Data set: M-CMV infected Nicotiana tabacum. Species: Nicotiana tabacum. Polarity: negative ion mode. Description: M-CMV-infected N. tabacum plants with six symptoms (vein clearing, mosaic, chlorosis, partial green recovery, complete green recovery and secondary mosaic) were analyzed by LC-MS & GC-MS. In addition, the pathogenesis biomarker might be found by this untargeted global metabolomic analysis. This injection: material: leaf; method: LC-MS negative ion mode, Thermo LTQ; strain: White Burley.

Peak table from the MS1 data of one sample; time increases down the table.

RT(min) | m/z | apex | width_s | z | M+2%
4.45 | 144.2 | 3.6e3 | 46 | - | -
4.45 | 362.3 | 2.9e3 | 2 | 1 | -
4.45 | 317.3 | 2.3e3 | 3 | - | -
4.45 | 474.2 | 2.3e3 | 2 | 1 | -
4.45 | 412.5 | 1.2e3 | 3 | - | -
4.45 | 525.1 | 1.2e3 | 3 | - | -
4.45 | 476.3 | 1.1e3 | 2 | - | -
4.45 | 568.4 | 9.2e2 | 12 | - | -
4.45 | 725.4 | 9.0e2 | 7 | - | -
4.45 | 392.6 | 7.9e2 | 3 | - | -
4.45 | 238.3 | 7.4e2 | 5 | - | -
4.45 | 446.1 | 6.6e2 | 3 | - | -
4.45 | 507.2 | 6.5e2 | 3 | - | -
4.45 | 960.9 | 6.4e2 | 4 | - | -
4.45 | 531.4 | 3.2e3 | 2 | - | -
4.45 | 661.4 | 7.2e2 | 5 | - | -
4.45 | 526.3 | 6.9e2 | 5 | - | -
4.45 | 638.9 | 6.8e2 | 3 | - | -
4.45 | 646.6 | 6.5e2 | 7 | - | -
4.45 | 192.1 | 6.2e2 | 30 | - | -
4.45 | 592.2 | 5.6e2 | 2 | - | -
4.46 | 477.3 | 8.0e2 | 5 | - | -
4.46 | 676.2 | 8.0e2 | 3 | - | -
4.46 | 389.1 | 7.0e2 | 13 | - | -
4.46 | 640.7 | 6.9e2 | 5 | - | -
4.46 | 541.4 | 6.9e2 | 13 | - | -
4.46 | 609.4 | 6.4e2 | 6 | - | -
4.46 | 615.5 | 6.2e2 | 5 | - | -
4.47 | 532.5 | 4.4e3 | 2 | 1 | 9
4.47 | 395.1 | 1.2e3 | 4 | - | -
4.47 | 337.2 | 1.1e3 | 4 | - | -
4.47 | 724.7 | 7.9e2 | 7 | - | -
4.47 | 589.2 | 6.7e2 | 3 | - | -
4.47 | 747.4 | 6.3e2 | 3 | - | -
4.47 | 346.3 | 5.6e2 | 19 | - | -
4.47 | 493.2 | 5.6e2 | 13 | - | -
4.47 | 705.1 | 5.2e2 | 5 | - | -
4.48 | 573.4 | 5.1e3 | 2 | 1 | 11
4.48 | 313.3 | 1.7e3 | 3 | - | -
4.48 | 286.4 | 1.7e3 | 3 | - | -
4.48 | 306.5 | 9.1e2 | 5 | - | -
4.48 | 561.3 | 6.4e2 | 24 | - | -
4.48 | 628.9 | 5.9e2 | 7 | - | -
4.48 | 727.5 | 5.8e2 | 18 | - | -
4.48 | 571.5 | 5.6e2 | 3 | - | -
4.49 | 111.1 | 2.4e3 | 9 | - | -
4.49 | 275.1 | 5.5e2 | 3 | - | -
4.49 | 675.3 | 5.2e2 | 3 | - | -
4.49 | 178.2 | 1.1e3 | 5 | - | -
4.49 | 381.1 | 9.1e2 | 9 | - | -
4.49 | 625.5 | 8.5e2 | 3 | - | -
4.49 | 294.2 | 6.4e2 | 4 | - | -
4.49 | 489.1 | 5.3e2 | 3 | - | -
4.50 | 327.3 | 3.6e3 | 2 | - | -
4.50 | 469.4 | 2.6e3 | 2 | 1 | -
4.50 | 465.3 | 2.0e3 | 2 | 1 | -
4.50 | 478.4 | 8.5e2 | 7 | - | -
4.50 | 712.5 | 8.2e2 | 3 | - | -
4.50 | 506.8 | 7.1e2 | 6 | - | -
4.50 | 384.6 | 6.1e2 | 4 | - | -
4.50 | 421.2 | 6.1e2 | 9 | - | -
4.50 | 570.8 | 5.9e2 | 5 | - | -
4.50 | 636.3 | 5.2e2 | 2 | - | -
4.51 | 372.6 | 1.2e3 | 5 | - | -
4.51 | 292.3 | 6.9e2 | 11 | - | -
4.51 | 291.2 | 6.6e2 | 7 | - | -
4.51 | 394.4 | 6.0e2 | 4 | - | -
4.52 | 409.3 | 1.9e3 | 2 | - | -
4.52 | 657.4 | 7.9e2 | 4 | - | -
4.52 | 259.0 | 6.8e2 | 7 | - | -
4.52 | 537.5 | 6.1e2 | 6 | - | -
4.52 | 388.3 | 5.2e2 | 9 | - | -
4.53 | 343.3 | 5.6e3 | 3 | 1 | -
4.53 | 311.3 | 4.4e3 | 2 | 1 | -
4.53 | 621.3 | 1.6e3 | 4 | 1 | -
4.53 | 531.3 | 1.1e3 | 3 | - | -
4.53 | 320.4 | 9.1e2 | 3 | - | -
4.53 | 322.2 | 8.7e2 | 3 | - | -
4.53 | 569.3 | 8.3e2 | 11 | - | -
4.53 | 576.5 | 6.0e2 | 5 | - | -
4.54 | 319.4 | 2.4e3 | 3 | - | -
4.54 | 321.3 | 2.0e3 | 3 | - | -
4.54 | 403.2 | 1.0e3 | 6 | - | -
4.54 | 458.4 | 6.6e2 | 25 | - | -
4.54 | 605.4 | 5.4e2 | 16 | - | -
4.54 | 504.8 | 5.4e2 | 3 | - | -
4.54 | 473.1 | 2.9e3 | 2 | 1 | -
4.54 | 307.2 | 1.3e3 | 2 | - | -
4.54 | 519.4 | 9.2e2 | 9 | - | -
4.54 | 585.4 | 9.1e2 | 5 | - | -
4.54 | 405.2 | 6.5e2 | 3 | - | -
4.54 | 485.3 | 5.9e2 | 18 | - | -
4.54 | 440.9 | 5.9e2 | 2 | - | -
4.54 | 732.5 | 5.7e2 | 5 | - | -
4.55 | 523.1 | 3.1e3 | 2 | 1 | -
4.55 | 325.3 | 3.0e3 | 2 | - | -
4.55 | 373.2 | 1.9e3 | 3 | - | -
4.55 | 323.3 | 1.8e3 | 3 | - | -
4.55 | 372.3 | 8.7e2 | 18 | - | -
4.55 | 400.3 | 7.6e2 | 7 | - | -
4.55 | 472.4 | 7.6e2 | 3 | - | -
4.55 | 617.5 | 6.4e2 | 9 | - | -
4.55 | 771.4 | 6.3e2 | 9 | - | -
4.55 | 786.4 | 5.6e2 | 8 | - | -
4.56 | 433.1 | 2.2e3 | 2 | 1 | -
4.56 | 750.6 | 2.0e3 | 5 | - | -
4.56 | 560.4 | 8.0e2 | 5 | - | -
4.56 | 258.4 | 7.5e2 | 8 | - | -
4.56 | 479.2 | 7.1e2 | 5 | - | -
4.56 | 538.4 | 6.6e2 | 6 | - | -
4.56 | 543.3 | 6.1e2 | 23 | - | -
4.56 | 547.2 | 6.1e2 | 8 | - | -
4.56 | 590.4 | 5.3e2 | 10 | - | -
4.57 | 429.3 | 1.4e3 | 2 | 1 | -
4.57 | 546.4 | 5.5e2 | 16 | - | -
4.58 | 587.3 | 9.8e2 | 10 | 1 | -
4.58 | 557.2 | 7.7e2 | 6 | - | -
4.58 | 623.2 | 6.1e2 | 9 | - | -
4.58 | 483.1 | 6.0e2 | 7 | - | -
4.58 | 663.3 | 5.7e2 | 6 | - | -
4.58 | 626.1 | 5.7e2 | 6 | - | -
4.58 | 407.2 | 5.6e2 | 9 | - | -
4.58 | 272.6 | 1.2e3 | 9 | - | -
4.58 | 385.3 | 9.0e2 | 4 | - | -
4.59 | 96.2 | 1.5e3 | 8 | - | -
4.59 | 400.8 | 1.3e3 | 5 | - | -
4.59 | 383.2 | 8.1e2 | 3 | - | -
4.59 | 661.2 | 7.9e2 | 6 | - | -
4.59 | 551.1 | 7.1e2 | 3 | - | -
4.59 | 627.4 | 6.6e2 | 9 | - | -
4.59 | 427.0 | 5.8e2 | 6 | - | -
4.59 | 492.5 | 5.3e2 | 7 | - | -
4.60 | 440.4 | 8.4e2 | 4 | - | -
4.60 | 589.2 | 6.6e2 | 5 | - | -
4.60 | 575.2 | 6.2e2 | 5 | - | -
4.61 | 431.3 | 2.3e3 | 2 | 1 | -
4.61 | 365.0 | 1.3e3 | 7 | - | -
4.61 | 545.4 | 1.1e3 | 9 | - | -
4.61 | 314.6 | 9.4e2 | 3 | - | -
4.61 | 439.2 | 6.3e2 | 23 | - | -
4.61 | 647.6 | 6.3e2 | 8 | - | -
4.61 | 600.8 | 5.6e2 | 5 | - | -
4.62 | 583.0 | 2.2e3 | 2 | 1 | -
4.62 | 539.4 | 1.6e3 | 2 | - | -
4.62 | 395.2 | 1.3e3 | 4 | - | -
4.62 | 585.1 | 7.8e2 | 4 | - | -
4.62 | 449.1 | 7.5e2 | 6 | - | -
4.62 | 685.3 | 6.3e2 | 6 | - | -
4.62 | 457.0 | 5.9e2 | 2 | - | -
4.63 | 343.3 | 4.0e3 | 4 | 1 | -
4.63 | 197.1 | 3.8e3 | 2 | - | -
4.63 | 250.9 | 2.1e3 | 28 | - | -
4.63 | 222.1 | 1.2e3 | 2 | - | -
4.63 | 667.5 | 8.0e2 | 13 | 1 | -
4.63 | 691.2 | 6.7e2 | 5 | - | -
4.63 | 578.6 | 6.6e2 | 2 | - | -
4.63 | 520.5 | 6.3e2 | 11 | - | -
4.63 | 737.5 | 5.5e2 | 8 | - | -
4.63 | 500.4 | 5.5e2 | 5 | - | -
4.63 | 700.6 | 5.3e2 | 3 | - | -
4.63 | 579.3 | 3.8e3 | 2 | 1 | -
4.63 | 388.7 | 8.0e2 | 6 | - | -
4.63 | 289.1 | 6.6e2 | 16 | - | -
4.63 | 640.4 | 6.3e2 | 5 | - | -
4.64 | 639.6 | 9.3e2 | 6 | - | -
4.64 | 418.4 | 8.5e2 | 5 | - | -
4.64 | 713.1 | 6.2e2 | 5 | - | -
4.65 | 323.3 | 3.4e3 | 2 | 1 | -
4.65 | 441.3 | 7.8e2 | 3 | - | -
4.65 | 665.1 | 6.7e2 | 11 | - | -
4.65 | 705.1 | 6.6e2 | 3 | - | -
4.65 | 435.1 | 5.8e2 | 12 | - | -
4.66 | 174.2 | 3.2e3 | 2 | - | -
4.66 | 82.3 | 9.9e2 | 11 | - | -
4.66 | 247.1 | 6.5e2 | 20 | - | -
4.67 | 254.5 | 2.2e3 | 14 | - | -
4.67 | 367.2 | 1.2e3 | 5 | - | -
4.67 | 178.2 | 1.0e3 | 4 | - | -
4.67 | 537.0 | 7.6e2 | 9 | - | -
4.67 | 642.5 | 5.8e2 | 8 | - | -
4.67 | 348.2 | 5.6e2 | 2 | - | -
4.68 | 111.2 | 1.9e3 | 5 | - | -
4.68 | 715.5 | 8.3e2 | 5 | - | -
4.68 | 451.2 | 7.0e2 | 10 | - | -
4.68 | 361.3 | 5.8e2 | 6 | - | -
4.68 | 557.6 | 5.8e2 | 8 | - | -
4.68 | 336.3 | 5.6e2 | 16 | - | -
4.68 | 630.2 | 5.4e2 | 4 | - | -
4.68 | 699.0 | 3.1e3 | 2 | 1 | -
4.68 | 555.4 | 1.8e3 | 2 | 1 | -
4.68 | 335.2 | 1.3e3 | 2 | - | -
4.68 | 563.4 | 1.0e3 | 4 | - | -
4.68 | 572.8 | 5.7e2 | 9 | - | -
4.68 | 589.5 | 5.3e2 | 4 | - | -
4.69 | 209.1 | 2.5e3 | 3 | - | -
4.69 | 239.1 | 1.8e3 | 5 | - | -
4.69 | 508.1 | 1.1e3 | 3 | - | -
4.69 | 486.7 | 5.5e2 | 12 | - | -
4.69 | 512.7 | 5.5e2 | 2 | - | -
4.70 | 356.5 | 1.9e3 | 8 | - | -
4.70 | 683.4 | 1.1e3 | 9 | - | -
4.71 | 453.2 | 2.2e3 | 4 | 1 | -
4.71 | 375.1 | 1.2e3 | 4 | - | -
4.71 | 397.3 | 1.2e3 | 6 | - | -
4.71 | 459.3 | 1.1e3 | 2 | - | -
4.71 | 220.3 | 9.4e2 | 30 | - | -
4.71 | 484.5 | 8.2e2 | 12 | - | -
4.71 | 340.5 | 6.0e2 | 8 | - | -
4.71 | 595.5 | 5.4e2 | 4 | - | -
4.71 | 518.3 | 5.3e2 | 4 | - | -
4.72 | 524.7 | 1.6e3 | 5 | - | -
4.72 | 565.6 | 9.0e2 | 8 | - | -
4.72 | 272.3 | 8.7e2 | 2 | - | -
4.72 | 476.5 | 7.5e2 | 6 | - | -
4.72 | 405.2 | 5.9e2 | 6 | - | -
4.72 | 220.9 | 1.9e3 | 2 | - | -
4.72 | 599.4 | 1.1e3 | 4 | 1 | -
4.72 | 836.7 | 9.9e2 | 3 | - | -
4.72 | 601.5 | 9.9e2 | 3 | - | -
4.72 | 591.2 | 9.1e2 | 4 | - | -
4.72 | 262.4 | 7.9e2 | 5 | - | -
4.72 | 671.3 | 7.9e2 | 7 | - | -
4.72 | 737.1 | 7.5e2 | 2 | - | -
4.72 | 363.2 | 6.8e2 | 12 | - | -
4.73 | 714.4 | 1.3e3 | 2 | - | -
4.73 | 646.5 | 7.7e2 | 4 | - | -
4.73 | 597.5 | 7.6e2 | 10 | - | -
4.73 | 443.2 | 5.2e2 | 6 | - | -
4.74 | 270.4 | 2.6e3 | 2 | - | -
4.74 | 602.5 | 1.4e3 | 2 | - | -
4.74 | 589.2 | 1.2e3 | 2 | - | -
4.74 | 675.3 | 8.4e2 | 5 | 1 | -
4.74 | 630.4 | 7.2e2 | 19 | - | -
4.74 | 477.5 | 6.7e2 | 20 | - | -
4.74 | 755.3 | 5.9e2 | 4 | - | -
4.74 | 700.7 | 5.8e2 | 4 | - | -
4.74 | 658.9 | 5.2e2 | 7 | - | -
4.75 | 96.3 | 3.1e3 | 3 | - | -
4.75 | 586.5 | 3.0e3 | 3 | - | -
4.75 | 356.2 | 1.8e3 | 3 | - | -
4.75 | 391.1 | 1.1e3 | 3 | - | -
4.75 | 261.3 | 1.1e3 | 4 | - | -
4.75 | 567.2 | 1.0e3 | 5 | - | -
4.75 | 265.3 | 9.4e2 | 3 | - | -
4.75 | 480.2 | 9.2e2 | 4 | - | -
4.75 | 481.2 | 9.1e2 | 3 | - | -
4.75 | 551.3 | 8.3e2 | 2 | - | -
4.75 | 624.5 | 8.1e2 | 4 | - | -
4.75 | 647.4 | 8.1e2 | 8 | - | -
4.75 | 504.7 | 7.6e2 | 4 | - | -
4.75 | 605.5 | 7.2e2 | 4 | - | -
4.75 | 392.2 | 7.1e2 | 3 | - | -
4.75 | 668.8 | 7.0e2 | 7 | - | -
4.75 | 485.0 | 6.7e2 | 5 | - | -
4.75 | 505.6 | 6.1e2 | 4 | - | -
4.75 | 725.2 | 6.0e2 | 4 | - | -
4.75 | 702.9 | 6.0e2 | 4 | - | -
4.75 | 758.7 | 5.8e2 | 3 | - | -
4.75 | 621.6 | 5.8e2 | 7 | - | -
4.75 | 684.7 | 5.5e2 | 9 | - | -
4.75 | 489.0 | 5.5e2 | 5 | - | -
4.76 | 569.1 | 5.4e3 | 2 | 1 | -
4.76 | 328.4 | 2.5e3 | 2 | - | -
4.76 | 128.1 | 2.1e3 | 121 | - | -
4.76 | 217.2 | 1.4e3 | 2 | - | -
4.76 | 609.1 | 1.1e3 | 3 | - | -
4.76 | 479.2 | 9.2e2 | 2 | - | -
4.76 | 373.2 | 8.4e2 | 4 | - | -
4.76 | 389.1 | 8.2e2 | 7 | - | -
4.76 | 398.5 | 8.0e2 | 5 | - | -
4.76 | 664.4 | 6.4e2 | 6 | - | -
4.76 | 631.4 | 6.2e2 | 16 | - | -
4.76 | 475.3 | 5.5e2 | 7 | - | -
4.76 | 336.4 | 5.4e2 | 6 | - | -
4.76 | 305.2 | 4.5e3 | 2 | 1 | -
4.76 | 343.3 | 4.2e3 | 2 | - | -
4.76 | 264.4 | 1.5e3 | 10 | - | -
4.76 | 608.2 | 7.9e2 | 5 | - | -
4.76 | 759.6 | 6.3e2 | 9 | - | -
4.76 | 527.4 | 5.4e2 | 12 | - | -
4.76 | 564.5 | 5.4e2 | 18 | - | -
4.76 | 724.3 | 5.2e2 | 4 | - | -
4.77 | 655.3 | 8.5e2 | 4 | - | -
4.77 | 409.2 | 6.2e2 | 10 | - | -
4.77 | 498.5 | 5.2e2 | 4 | - | -
4.78 | 315.3 | 2.4e3 | 3 | - | -
4.78 | 559.4 | 1.7e3 | 5 | 1 | -
4.78 | 523.6 | 7.2e2 | 6 | - | -
4.78 | 460.6 | 6.6e2 | 7 | - | -
4.78 | 532.5 | 5.6e2 | 6 | - | -
4.79 | 387.3 | 2.2e3 | 3 | - | -
4.79 | 352.5 | 7.2e2 | 5 | - | -
4.80 | 272.5 | 9.9e2 | 10 | - | -
4.80 | 286.6 | 9.2e2 | 6 | - | -
4.80 | 593.5 | 6.4e2 | 2 | - | -
4.80 | 707.4 | 6.3e2 | 6 | - | -
4.80 | 478.8 | 5.9e2 | 4 | - | -
4.80 | 340.3 | 5.5e2 | 5 | - | -
4.81 | 423.4 | 1.5e3 | 3 | 1 | -
4.81 | 672.9 | 1.4e3 | 1 | - | -
4.81 | 548.7 | 1.2e3 | 2 | - | -
4.81 | 298.4 | 7.6e2 | 5 | - | -
4.81 | 317.6 | 7.5e2 | 11 | - | -
4.81 | 695.1 | 7.4e2 | 8 | - | -
4.81 | 82.2 | 6.5e2 | 12 | - | -
4.81 | 472.4 | 5.7e2 | 3 | - | -
4.81 | 535.3 | 5.6e2 | 7 | - | -
4.81 | 196.2 | 5.6e2 | 11 | - | -
4.81 | 713.4 | 6.9e2 | 4 | - | -
4.81 | 364.3 | 6.6e2 | 3 | - | -
4.81 | 606.6 | 6.3e2 | 5 | - | -
4.82 | 396.1 | 2.3e3 | 3 | - | -
4.82 | 575.4 | 1.9e3 | 4 | 1 | 22
4.82 | 268.5 | 8.2e2 | 7 | - | -
4.82 | 816.3 | 6.1e2 | 7 | - | -
4.83 | 250.6 | 2.9e3 | 12 | - | -
4.83 | 511.1 | 1.0e3 | 4 | - | -
4.83 | 252.2 | 6.2e2 | 8 | - | -
4.84 | 387.2 | 3.0e3 | 6 | 1 | -
4.84 | 507.9 | 1.9e3 | 4 | - | -
4.84 | 503.3 | 1.4e3 | 4 | - | -
4.84 | 410.3 | 1.2e3 | 4 | - | -
4.84 | 509.2 | 1.1e3 | 2 | - | -
4.84 | 386.5 | 8.6e2 | 8 | - | -
4.84 | 530.4 | 7.0e2 | 4 | - | -
4.84 | 409.2 | 6.5e2 | 5 | - | -
4.84 | 741.5 | 6.3e2 | 3 | - | -
4.84 | 520.8 | 6.3e2 | 8 | - | -
4.84 | 419.2 | 5.9e2 | 9 | - | -
4.85 | 299.2 | 3.0e3 | 2 | - | -
4.85 | 714.3 | 7.5e2 | 2 | - | -
4.85 | 442.6 | 5.5e2 | 4 | - | -
4.85 | 681.1 | 7.7e2 | 3 | - | -
4.85 | 927.9 | 6.7e2 | 4 | - | -
4.86 | 286.8 | 1.8e3 | 2 | - | -
4.86 | 259.1 | 9.9e2 | 7 | - | -
4.86 | 637.4 | 7.6e2 | 6 | - | -
4.86 | 686.8 | 6.0e2 | 10 | - | -
4.87 | 521.4 | 1.2e3 | 5 | - | -
4.87 | 440.7 | 1.0e3 | 9 | - | -
4.87 | 407.2 | 7.7e2 | 18 | - | -
4.87 | 380.5 | 7.1e2 | 6 | - | -
4.87 | 558.5 | 6.9e2 | 4 | - | -
4.87 | 747.4 | 5.3e2 | 3 | - | -
4.88 | 425.2 | 2.5e3 | 2 | 1 | -
4.88 | 489.4 | 1.2e3 | 3 | 1 | -
4.88 | 282.4 | 9.6e2 | 11 | - | -
4.88 | 611.3 | 8.0e2 | 2 | - | -
4.88 | 644.2 | 6.1e2 | 5 | - | -
4.88 | 702.4 | 5.6e2 | 7 | - | -
4.88 | 434.3 | 5.6e2 | 10 | - | -
4.88 | 731.4 | 5.4e2 | 7 | - | -
4.89 | 197.1 | 5.6e3 | 2 | - | -
4.89 | 505.4 | 4.1e3 | 2 | 1 | -
4.89 | 482.4 | 2.6e3 | 2 | - | -
4.89 | 413.3 | 2.1e3 | 3 | - | -
4.89 | 589.2 | 1.3e3 | 2 | 1 | -
4.89 | 603.4 | 1.2e3 | 5 | - | -
4.89 | 602.5 | 9.7e2 | 5 | - | -
4.89 | 441.1 | 9.4e2 | 4 | - | -
4.89 | 814.9 | 8.6e2 | 3 | - | -
4.89 | 789.4 | 8.1e2 | 3 | - | -
4.89 | 533.1 | 6.0e2 | 4 | - | -
4.89 | 654.2 | 5.8e2 | 3 | - | -
4.89 | 610.5 | 5.6e2 | 3 | - | -
4.89 | 466.7 | 5.3e2 | 6 | - | -
4.90 | 423.2 | 5.1e3 | 2 | 1 | -
4.90 | 349.2 | 2.9e3 | 2 | - | -
4.90 | 382.1 | 2.0e3 | 2 | - | -
4.90 | 601.1 | 6.1e2 | 3 | - | -
4.90 | 477.1 | 5.9e2 | 4 | - | -
4.90 | 697.4 | 5.8e2 | 3 | - | -
4.90 | 381.2 | 2.5e3 | 4 | - | -
4.90 | 273.1 | 2.4e3 | 7 | - | -
4.90 | 699.0 | 1.4e3 | 4 | - | -
4.90 | 697.0 | 1.3e3 | 3 | - | -
4.90 | 648.6 | 8.0e2 | 14 | - | -
4.90 | 615.4 | 7.5e2 | 12 | - | -
4.90 | 759.5 | 6.8e2 | 11 | - | -
4.90 | 700.5 | 6.3e2 | 3 | - | -
4.90 | 500.4 | 6.3e2 | 11 | - | -
4.90 | 703.5 | 6.1e2 | 8 | - | -
4.90 | 677.2 | 6.1e2 | 6 | - | -
4.90 | 562.4 | 5.6e2 | 5 | - | -
4.90 | 472.4 | 5.5e2 | 3 | - | -
4.90 | 793.3 | 5.4e2 | 4 | - | -
4.91 | 201.2 | 2.8e3 | 2 | 1 | -
4.91 | 303.2 | 1.6e3 | 4 | - | -
4.91 | 320.3 | 1.3e3 | 5 | - | -
4.91 | 568.6 | 8.8e2 | 4 | - | -
4.91 | 453.4 | 7.5e2 | 4 | - | -
4.91 | 474.5 | 7.1e2 | 7 | - | -
4.91 | 454.1 | 6.5e2 | 6 | - | -
4.91 | 516.4 | 6.0e2 | 6 | - | -
4.91 | 631.4 | 5.4e2 | 2 | - | -
4.91 | 462.4 | 5.3e2 | 10 | - | -
4.92 | 667.5 | 2.4e3 | 3 | 1 | -
4.92 | 306.3 | 1.2e3 | 2 | - | -
4.92 | 743.4 | 1.1e3 | 14 | - | -
4.92 | 244.1 | 8.6e2 | 27 | - | -
